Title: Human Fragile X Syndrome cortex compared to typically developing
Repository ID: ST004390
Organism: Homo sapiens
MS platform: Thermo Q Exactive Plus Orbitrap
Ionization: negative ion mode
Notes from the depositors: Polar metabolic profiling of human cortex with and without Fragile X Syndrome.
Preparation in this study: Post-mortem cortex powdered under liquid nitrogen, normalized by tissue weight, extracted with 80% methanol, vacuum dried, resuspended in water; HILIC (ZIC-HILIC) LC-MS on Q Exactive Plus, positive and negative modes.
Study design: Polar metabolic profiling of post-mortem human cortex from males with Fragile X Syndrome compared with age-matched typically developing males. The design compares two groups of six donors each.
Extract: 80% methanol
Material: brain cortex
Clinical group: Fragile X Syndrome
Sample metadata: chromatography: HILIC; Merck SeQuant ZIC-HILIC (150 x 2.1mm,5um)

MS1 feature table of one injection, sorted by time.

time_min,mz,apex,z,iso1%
3.25,119.060,5.9e4,-,-
3.25,138.066,5.8e4,-,-
3.25,134.071,5.7e4,-,-
3.25,96.055,5.6e4,-,-
3.25,184.062,5.4e4,-,-
3.25,118.058,5.3e4,-,-
3.25,99.019,5.3e4,-,-
3.25,112.039,4.8e4,-,-
3.25,96.008,4.4e4,-,-
3.25,100.039,3.9e4,-,-
3.25,237.089,3.8e4,-,-
3.25,94.029,3.8e4,-,-
3.25,203.093,3.7e4,-,-
3.25,164.046,3.6e4,-,-
3.25,138.030,3.4e4,-,-
3.25,248.079,3.4e4,-,-
3.25,604.286,3.3e4,-,-
3.28,151.050,3.1e5,-,-
3.28,114.055,2.4e5,-,-
3.28,203.049,9.3e4,-,-
3.28,611.294,8.3e4,-,-
3.28,152.045,4.8e4,-,-
3.28,380.147,4.0e4,-,-
3.28,850.469,3.4e4,-,-
3.30,221.093,7.6e4,-,-
3.30,603.784,3.5e4,1,34
3.33,169.061,3.7e4,-,-
3.35,116.927,7.7e4,-,-
3.37,194.905,7.3e4,-,-
3.40,82.040,1.1e5,-,-
3.40,198.078,8.8e4,-,-
3.40,172.062,6.9e4,-,-
3.40,146.035,5.3e4,-,-
3.40,135.055,4.7e4,-,-
3.40,216.089,4.6e4,-,-
3.40,201.077,4.5e4,-,-
3.40,214.072,4.4e4,-,-
3.40,183.067,4.3e4,-,-
3.40,156.056,4.0e4,-,-
3.40,190.073,3.9e4,-,-
3.40,237.089,3.8e4,-,-
3.40,116.024,3.7e4,-,-
3.42,230.013,2.5e5,-,-
3.42,87.044,1.7e5,-,-
3.45,102.055,3.2e5,-,-
3.45,174.076,5.6e4,-,-
3.45,771.932,3.4e4,-,-
3.47,131.035,2.0e5,-,-
3.47,86.023,6.8e4,-,-
3.47,113.034,6.4e4,-,-
3.47,124.990,5.5e4,-,-
3.47,119.024,5.3e4,-,-
3.47,119.060,4.4e4,-,-
3.47,123.019,4.4e4,-,-
3.47,210.078,4.1e4,-,-
3.47,161.082,3.8e4,-,-
3.47,165.077,3.4e4,-,-
3.47,135.066,3.4e4,-,-
3.47,126.055,3.2e4,-,-
3.47,191.093,3.2e4,-,-
3.52,231.135,2.4e5,-,-
3.52,199.133,3.4e4,-,-
3.54,731.697,4.7e4,-,-
3.54,258.921,4.6e4,-,-
3.54,279.135,3.4e4,-,-
3.57,919.489,3.8e4,-,-
3.59,167.979,1.2e5,-,-
3.64,100.984,3.5e4,-,-
3.66,87.044,2.1e5,-,-
3.66,157.051,2.0e5,-,-
3.66,172.062,8.8e4,-,-
3.66,213.089,5.6e4,-,-
3.66,133.040,5.5e4,-,-
3.66,156.056,5.4e4,-,-
3.66,196.062,4.7e4,-,-
3.66,183.067,4.5e4,-,-
3.66,158.045,4.5e4,-,-
3.66,154.946,4.1e4,-,-
3.66,228.089,3.5e4,-,-
3.66,239.105,3.5e4,-,-
3.66,89.013,3.2e4,-,-
3.66,850.469,3.1e4,-,-
3.69,114.055,2.6e5,1,8
3.69,115.075,2.3e5,-,-
3.69,203.001,3.2e4,-,-
3.71,102.055,3.3e5,1,5
3.71,110.999,6.6e4,-,-
3.71,138.055,3.9e4,-,-
3.71,732.366,3.2e4,-,-
3.74,168.066,1.1e5,-,-
3.74,150.055,4.8e4,-,-
3.76,180.033,3.5e4,-,-
3.79,191.082,3.5e5,1,13
3.79,255.089,1.2e5,-,-
3.79,85.028,8.3e4,-,-
3.79,220.178,3.4e4,-,-
3.83,90.008,2.2e5,-,-
3.83,91.029,2.1e5,-,-
3.83,131.035,1.9e5,-,-
3.83,133.051,1.3e5,-,-
